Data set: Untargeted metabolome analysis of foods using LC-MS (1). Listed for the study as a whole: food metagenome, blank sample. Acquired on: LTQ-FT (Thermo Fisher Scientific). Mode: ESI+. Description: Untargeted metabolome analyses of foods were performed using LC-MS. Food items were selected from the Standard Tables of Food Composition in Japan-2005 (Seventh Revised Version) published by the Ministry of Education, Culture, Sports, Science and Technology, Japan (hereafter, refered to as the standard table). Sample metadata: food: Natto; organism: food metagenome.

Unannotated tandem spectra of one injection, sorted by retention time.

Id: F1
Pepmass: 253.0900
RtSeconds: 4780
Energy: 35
Mass                 RelativeIntensity
104.861              6
123.043              10
129.126              11
149.198              7
151.016              100
152.926              7
161.057              6
179.055              7
195.104              9
197.186              27
206.196              10
209.045              5
210.993              9
225.206              40
229.764              10
235.108              73
235.946              5
238.089              9
//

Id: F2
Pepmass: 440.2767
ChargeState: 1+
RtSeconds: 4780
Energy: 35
Mass                 RelativeIntensity
299.331              32
378.946              4
422.254              100
//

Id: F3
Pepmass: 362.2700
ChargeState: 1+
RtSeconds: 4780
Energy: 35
Mass                 RelativeIntensity
167.978              5
177.220              4
182.151              6
201.102              5
243.289              24
246.938              5
261.188              100
278.219              6
344.313              46
345.144              4
//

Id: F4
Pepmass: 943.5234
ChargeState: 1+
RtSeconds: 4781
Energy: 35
Mass                 RelativeIntensity
468.376              26
612.956              28
613.717              30
656.762              49
717.986              30
786.592              33
824.408              37
828.743              31
839.106              38
871.803              71
878.779              54
908.198              67
912.324              39
913.477              31
921.564              29
923.118              45
925.832              44
926.573              100
//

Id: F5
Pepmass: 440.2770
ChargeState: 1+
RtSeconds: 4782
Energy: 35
Mass                 RelativeIntensity
299.305              40
422.177              100
//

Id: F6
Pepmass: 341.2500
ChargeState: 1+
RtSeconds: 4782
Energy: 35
Mass                 RelativeIntensity
247.255              5
305.344              4
323.356              100
//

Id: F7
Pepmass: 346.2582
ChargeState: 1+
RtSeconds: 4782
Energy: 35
Mass                 RelativeIntensity
105.980              5
191.054              10
215.044              7
300.049              7
310.236              7
328.223              100
329.234              6
337.146              3
339.675              3
//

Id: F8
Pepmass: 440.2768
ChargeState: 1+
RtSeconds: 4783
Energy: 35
Mass                 RelativeIntensity
299.263              41
379.359              4
422.237              100
//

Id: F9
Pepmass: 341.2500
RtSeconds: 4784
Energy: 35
Mass                 RelativeIntensity
295.309              4
323.292              100
//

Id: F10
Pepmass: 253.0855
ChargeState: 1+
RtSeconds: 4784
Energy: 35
Mass                 RelativeIntensity
123.097              6
141.041              7
150.992              100
153.011              11
155.075              10
166.008              9
169.115              17
179.019              6
182.968              9
193.228              9
197.063              17
207.010              19
211.026              15
212.210              6
216.995              27
225.139              24
236.228              24
238.145              48
//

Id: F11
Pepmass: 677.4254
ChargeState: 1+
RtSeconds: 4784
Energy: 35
Mass                 RelativeIntensity
367.312              43
380.352              19
496.199              18
504.231              16
511.397              22
519.750              21
526.626              20
528.404              34
563.540              18
566.871              20
592.711              20
625.044              34
632.065              20
633.818              23
659.573              100
660.631              18
665.428              44
668.229              22
//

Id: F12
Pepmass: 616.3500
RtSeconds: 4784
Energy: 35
Mass                 RelativeIntensity
224.113              4
451.211              4
467.302              9
474.374              6
484.073              9
514.591              10
520.111              4
528.357              6
532.320              99
562.329              38
580.385              57
585.110              10
590.806              3
598.192              100
598.799              4
599.433              4
//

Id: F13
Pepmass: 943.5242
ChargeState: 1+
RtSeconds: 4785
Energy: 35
Mass                 RelativeIntensity
441.273              77
492.201              10
546.440              17
580.244              18
777.241              74
797.244              23
810.830              11
812.650              51
841.194              71
847.573              58
852.593              37
884.735              100
893.947              20
925.763              60
//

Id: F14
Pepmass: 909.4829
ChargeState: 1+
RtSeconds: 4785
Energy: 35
Mass                 RelativeIntensity
596.483              30
615.183              26
673.839              27
681.695              29
706.490              32
751.436              25
760.829              33
789.016              33
796.984              39
834.743              37
840.645              30
863.490              31
865.352              31
887.068              59
891.442              100
892.538              92
895.239              61
896.481              46
//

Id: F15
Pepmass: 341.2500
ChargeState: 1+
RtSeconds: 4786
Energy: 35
Mass                 RelativeIntensity
247.259              3
305.181              3
323.262              100
//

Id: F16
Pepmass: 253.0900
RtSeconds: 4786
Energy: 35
Mass                 RelativeIntensity
145.941              25
151.059              82
168.862              11
182.215              7
207.152              21
225.247              14
226.081              8
229.031              4
235.288              100
//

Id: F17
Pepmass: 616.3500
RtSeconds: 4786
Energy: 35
Mass                 RelativeIntensity
454.415              10
494.447              3
514.420              12
532.369              72
544.447              4
562.332              4
579.690              8
580.304              16
584.554              7
594.034              3
598.206              100
//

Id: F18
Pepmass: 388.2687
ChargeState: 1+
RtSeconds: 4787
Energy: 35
Mass                 RelativeIntensity
130.014              4
148.002              6
342.069              9
352.261              23
370.250              100
//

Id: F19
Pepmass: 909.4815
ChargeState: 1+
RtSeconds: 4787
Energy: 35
Mass                 RelativeIntensity
474.255              29
492.144              40
651.096              37
652.742              37
671.569              33
681.966              36
701.548              42
737.812              100
762.534              33
773.568              57
780.476              66
787.805              32
820.535              37
821.361              40
842.969              65
871.208              45
891.497              99
892.440              32
//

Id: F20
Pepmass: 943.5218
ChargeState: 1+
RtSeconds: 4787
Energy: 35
Mass                 RelativeIntensity
390.946              27
492.397              36
573.365              100
616.742              57
657.462              17
667.378              19
671.604              32
689.412              18
697.026              20
737.654              33
754.970              53
780.805              23
808.535              29
829.494              40
836.520              25
896.385              23
904.705              38
925.431              97
//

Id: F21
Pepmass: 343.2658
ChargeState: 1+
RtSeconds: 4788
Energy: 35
Mass                 RelativeIntensity
307.323              7
325.224              100
//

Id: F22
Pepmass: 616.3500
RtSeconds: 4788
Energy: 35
Mass                 RelativeIntensity
415.302              3
514.369              8
532.382              85
561.786              3
562.409              12
580.292              41
598.345              100
//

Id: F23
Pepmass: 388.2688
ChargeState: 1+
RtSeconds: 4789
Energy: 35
Mass                 RelativeIntensity
129.907              4
147.988              6
342.154              8
352.245              21
370.246              100
//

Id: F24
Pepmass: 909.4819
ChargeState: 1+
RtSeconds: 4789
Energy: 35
Mass                 RelativeIntensity
407.412              22
425.321              21
541.031              23
557.588              17
582.930              38
675.772              36
746.224              20
761.140              16
761.872              11
763.478              25
770.967              43
777.373              12
779.011              53
811.193              18
827.277              14
834.714              19
843.581              100
892.321              19
//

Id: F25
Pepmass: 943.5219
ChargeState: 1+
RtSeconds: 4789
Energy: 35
Mass                 RelativeIntensity
411.241              54
450.031              13
470.507              16
643.208              30
698.847              49
780.288              42
783.251              38
784.201              100
797.269              44
840.002              16
845.039              22
847.998              42
882.090              35
897.326              40
925.865              21
//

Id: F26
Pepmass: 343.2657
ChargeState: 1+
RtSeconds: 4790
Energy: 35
Mass                 RelativeIntensity
307.308              10
325.255              100
//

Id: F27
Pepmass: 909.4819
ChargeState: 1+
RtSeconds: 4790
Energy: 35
Mass                 RelativeIntensity
474.684              56
582.820              38
611.097              74
672.140              59
674.577              61
695.690              56
703.352              45
711.997              37
717.535              35
745.439              39
764.865              38
801.414              35
832.528              48
842.084              83
866.735              54
879.010              61
890.672              61
892.486              100
//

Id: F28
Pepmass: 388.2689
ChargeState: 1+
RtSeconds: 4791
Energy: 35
Mass                 RelativeIntensity
129.916              4
147.957              5
223.125              6
342.200              6
352.306              19
370.324              100
//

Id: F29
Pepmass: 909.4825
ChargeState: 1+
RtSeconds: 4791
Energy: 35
Mass                 RelativeIntensity
283.937              20
364.375              27
416.287              57
524.441              31
574.323              46
685.703              34
720.613              21
737.885              37
763.837              31
829.485              23
831.822              27
839.647              52
857.976              26
866.600              19
875.093              36
890.320              35
892.529              100
896.564              64
//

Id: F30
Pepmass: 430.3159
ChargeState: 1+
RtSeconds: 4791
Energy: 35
Mass                 RelativeIntensity
129.963              4
148.005              6
384.381              4
394.343              35
411.680              9
412.331              100
//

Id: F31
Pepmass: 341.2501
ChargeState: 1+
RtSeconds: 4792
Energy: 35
Mass                 RelativeIntensity
307.243              4
310.737              4
325.251              100
//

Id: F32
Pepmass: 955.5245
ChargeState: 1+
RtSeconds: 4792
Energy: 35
Mass                 RelativeIntensity
475.116              17
598.551              24
600.321              24
659.179              21
675.357              24
693.178              52
733.894              21
775.492              20
793.993              48
820.960              20
824.231              71
838.164              22
842.676              65
863.449              68
864.189              53
905.349              100
936.908              22
937.621              63
//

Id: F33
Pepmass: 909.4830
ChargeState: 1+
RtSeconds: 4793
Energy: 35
Mass                 RelativeIntensity
407.412              14
445.077              12
449.334              18
521.330              11
562.632              13
607.360              14
667.497              12
738.640              16
739.644              12
764.459              11
779.736              36
781.567              22
857.844              26
859.953              11
874.300              19
891.665              14
892.745              100
900.731              10
//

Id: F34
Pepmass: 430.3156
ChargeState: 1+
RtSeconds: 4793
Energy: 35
Mass                 RelativeIntensity
130.024              4
147.977              6
384.335              6
394.328              34
412.328              100
//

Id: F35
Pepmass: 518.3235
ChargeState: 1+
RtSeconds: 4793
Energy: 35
Mass                 RelativeIntensity
184.083              31
501.497              100
//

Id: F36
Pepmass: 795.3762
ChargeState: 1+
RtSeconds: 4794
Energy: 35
Mass                 RelativeIntensity
455.745              48
482.388              36
510.434              40
557.284              100
597.587              21
646.292              29
648.668              22
654.530              25
681.221              25
682.662              63
688.225              25
735.502              44
736.812              27
737.758              23
746.019              33
781.502              60
785.331              28
785.993              23
//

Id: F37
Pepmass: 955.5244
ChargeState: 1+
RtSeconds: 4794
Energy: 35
Mass                 RelativeIntensity
475.214              15
617.719              51
731.548              36
794.921              13
861.486              50
872.236              86
911.221              26
937.562              100
//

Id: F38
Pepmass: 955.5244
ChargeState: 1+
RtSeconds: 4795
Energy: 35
Mass                 RelativeIntensity
697.363              28
719.503              26
791.454              32
793.399              34
794.528              31
823.848              48
833.515              47
852.573              52
872.934              29
883.158              42
902.793              50
914.911              73
921.851              51
927.383              44
928.854              100
935.369              68
937.715              80
943.473              45
//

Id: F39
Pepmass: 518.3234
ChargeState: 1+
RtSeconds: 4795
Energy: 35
Mass                 RelativeIntensity
183.991              36
185.041              6
500.401              100
501.433              89
//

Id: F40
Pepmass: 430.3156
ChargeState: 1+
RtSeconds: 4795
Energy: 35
Mass                 RelativeIntensity
148.053              7
366.251              4
384.426              4
394.339              38
412.296              100
//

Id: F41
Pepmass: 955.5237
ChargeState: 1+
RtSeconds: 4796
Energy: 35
Mass                 RelativeIntensity
582.112              26
632.500              19
711.660              15
765.480              18
781.073              49
795.856              29
801.079              61
832.467              32
842.200              15
848.546              19
874.356              53
879.073              29
880.856              34
901.301              100
911.289              20
922.357              21
923.903              36
937.549              19
//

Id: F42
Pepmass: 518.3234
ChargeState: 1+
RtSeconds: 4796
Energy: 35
Mass                 RelativeIntensity
184.035              17
185.063              5
500.411              39
501.420              100
//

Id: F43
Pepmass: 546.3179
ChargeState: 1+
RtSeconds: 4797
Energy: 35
Mass                 RelativeIntensity
335.365              50
528.287              100
//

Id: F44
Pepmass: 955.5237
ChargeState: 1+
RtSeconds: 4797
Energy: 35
Mass                 RelativeIntensity
596.719              20
608.526              39
628.366              33
678.400              35
695.128              91
768.068              100
791.548              27
793.330              31
831.894              95
838.945              47
839.565              20
890.349              33
897.062              52
910.550              30
912.706              32
925.439              29
932.781              38
938.725              98
//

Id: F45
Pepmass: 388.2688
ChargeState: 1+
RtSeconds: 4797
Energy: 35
Mass                 RelativeIntensity
130.048              5
147.985              12
342.198              6
343.231              8
352.219              20
353.326              25
370.265              72
371.236              100
//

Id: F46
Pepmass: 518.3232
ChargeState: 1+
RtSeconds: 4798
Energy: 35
Mass                 RelativeIntensity
184.009              21
500.396              100
//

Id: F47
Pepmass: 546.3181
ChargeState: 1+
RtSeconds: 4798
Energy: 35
Mass                 RelativeIntensity
212.010              5
335.369              37
528.290              100
//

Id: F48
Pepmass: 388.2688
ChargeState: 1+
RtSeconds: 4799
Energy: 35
Mass                 RelativeIntensity
147.986              4
343.019              10
352.186              9
353.310              24
370.286              41
371.291              100
//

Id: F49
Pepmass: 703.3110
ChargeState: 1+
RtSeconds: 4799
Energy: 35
Mass                 RelativeIntensity
200.945              5
263.160              100
410.212              25
483.952              5
579.583              6
583.148              9
584.532              6
609.727              5
635.310              9
639.449              5
643.272              23
657.202              15
659.562              6
666.215              6
669.393              8
684.406              12
685.318              47
686.132              6
//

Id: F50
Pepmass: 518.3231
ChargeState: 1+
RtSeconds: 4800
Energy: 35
Mass                 RelativeIntensity
184.083              17
500.364              100
//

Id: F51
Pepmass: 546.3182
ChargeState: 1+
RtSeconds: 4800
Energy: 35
Mass                 RelativeIntensity
212.075              4
335.406              47
528.348              100
//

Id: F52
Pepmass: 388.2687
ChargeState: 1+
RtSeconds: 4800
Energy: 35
Mass                 RelativeIntensity
130.064              6
147.961              8
342.163              4
343.085              9
352.220              12
353.292              22
370.269              45
371.280              100
//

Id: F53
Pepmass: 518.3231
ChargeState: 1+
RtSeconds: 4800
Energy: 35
Mass                 RelativeIntensity
184.029              10
185.088              3
415.130              4
501.362              56
502.458              100
503.689              3
//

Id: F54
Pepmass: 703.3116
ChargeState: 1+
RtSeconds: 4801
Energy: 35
Mass                 RelativeIntensity
263.194              100
409.924              13
426.909              8
471.564              9
503.308              5
513.199              4
538.163              15
560.972              8
571.115              3
587.914              34
627.411              4
643.958              4
649.891              7
672.418              21
673.824              9
684.736              18
685.715              15
694.324              7
//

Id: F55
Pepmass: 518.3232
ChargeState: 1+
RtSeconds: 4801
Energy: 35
Mass                 RelativeIntensity
184.083              18
500.398              100
//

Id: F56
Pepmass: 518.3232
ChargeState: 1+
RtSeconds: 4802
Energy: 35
Mass                 RelativeIntensity
183.992              18
185.027              4
186.091              3
500.798              10
501.416              67
502.398              100
//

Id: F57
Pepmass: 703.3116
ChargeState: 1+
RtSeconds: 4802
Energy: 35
Mass                 RelativeIntensity
263.084              100
364.164              12
410.298              12
440.990              9
459.428              14
486.361              16
538.187              32
540.347              9
565.820              8
567.609              20
570.457              12
601.183              21
657.933              9
678.370              13
683.273              13
684.432              15
685.315              57
694.384              11
//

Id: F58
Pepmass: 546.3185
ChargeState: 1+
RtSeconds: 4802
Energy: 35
Mass                 RelativeIntensity
212.075              6
335.317              41
336.325              31
382.298              4
402.158              4
433.322              5
481.959              4
516.878              4
528.318              81
529.262              100
//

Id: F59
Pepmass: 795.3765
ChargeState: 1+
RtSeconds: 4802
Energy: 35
Mass                 RelativeIntensity
310.212              18
422.914              28
467.167              13
546.311              14
557.271              100
591.437              15
632.315              6
664.311              8
690.082              32
722.768              17
748.800              9
749.419              23
764.654              23
772.271              5
776.489              36
777.564              40
778.684              22
786.154              66
//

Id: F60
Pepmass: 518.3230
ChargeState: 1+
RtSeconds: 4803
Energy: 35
Mass                 RelativeIntensity
184.087              10
185.058              6
500.707              9
501.550              25
502.518              100
//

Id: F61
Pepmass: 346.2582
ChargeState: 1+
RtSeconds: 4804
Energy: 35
Mass                 RelativeIntensity
105.896              7
235.055              4
327.199              4
328.333              100
//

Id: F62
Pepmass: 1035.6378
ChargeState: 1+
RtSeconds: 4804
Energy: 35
Mass                 RelativeIntensity
500.370              25
518.343              100
532.751              5
621.322              4
895.538              9
//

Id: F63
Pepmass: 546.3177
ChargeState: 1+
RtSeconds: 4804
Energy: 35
Mass                 RelativeIntensity
212.062              7
335.327              50
336.318              11
528.326              100
529.278              41
537.792              4
//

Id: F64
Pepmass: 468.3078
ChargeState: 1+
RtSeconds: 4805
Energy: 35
Mass                 RelativeIntensity
184.081              22
450.369              100
//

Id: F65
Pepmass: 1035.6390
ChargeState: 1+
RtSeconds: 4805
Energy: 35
Mass                 RelativeIntensity
441.371              3
500.409              39
518.354              100
532.382              6
621.352              10
//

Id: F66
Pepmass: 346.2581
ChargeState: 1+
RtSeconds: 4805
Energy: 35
Mass                 RelativeIntensity
106.092              4
310.195              3
328.218              100
//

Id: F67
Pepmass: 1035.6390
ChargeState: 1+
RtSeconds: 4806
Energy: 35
Mass                 RelativeIntensity
500.323              38
501.419              13
518.390              100
519.521              53
532.372              7
533.476              4
621.343              8
622.287              11
810.084              3
976.602              3
977.303              4
1018.819             6
//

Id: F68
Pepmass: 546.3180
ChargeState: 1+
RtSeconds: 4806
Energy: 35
Mass                 RelativeIntensity
212.052              12
335.313              44
336.359              36
434.479              8
459.749              4
511.173              8
528.319              86
529.335              100
//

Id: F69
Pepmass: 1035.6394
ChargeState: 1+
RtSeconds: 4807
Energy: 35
Mass                 RelativeIntensity
500.409              31
518.427              100
532.268              7
621.315              12
968.795              3
//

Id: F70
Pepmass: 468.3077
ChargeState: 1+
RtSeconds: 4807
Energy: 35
Mass                 RelativeIntensity
184.039              15
450.426              100
//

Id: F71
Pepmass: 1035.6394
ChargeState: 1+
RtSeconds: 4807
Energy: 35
Mass                 RelativeIntensity
500.421              29
501.477              23
518.372              100
519.495              94
533.558              8
564.713              4
621.456              7
622.537              8
853.473              4
866.466              3
890.550              3
977.342              4
1000.418             4
1017.961             6
//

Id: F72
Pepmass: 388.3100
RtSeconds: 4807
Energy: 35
Mass                 RelativeIntensity
148.018              5
342.107              6
352.213              18
370.270              100
//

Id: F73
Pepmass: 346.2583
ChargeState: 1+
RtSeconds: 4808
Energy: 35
Mass                 RelativeIntensity
105.912              4
300.175              3
310.199              4
328.248              100
//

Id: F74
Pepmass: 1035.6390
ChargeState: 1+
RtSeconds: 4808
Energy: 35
Mass                 RelativeIntensity
500.302              35
501.516              21
518.355              100
519.414              65
533.512              4
621.177              9
//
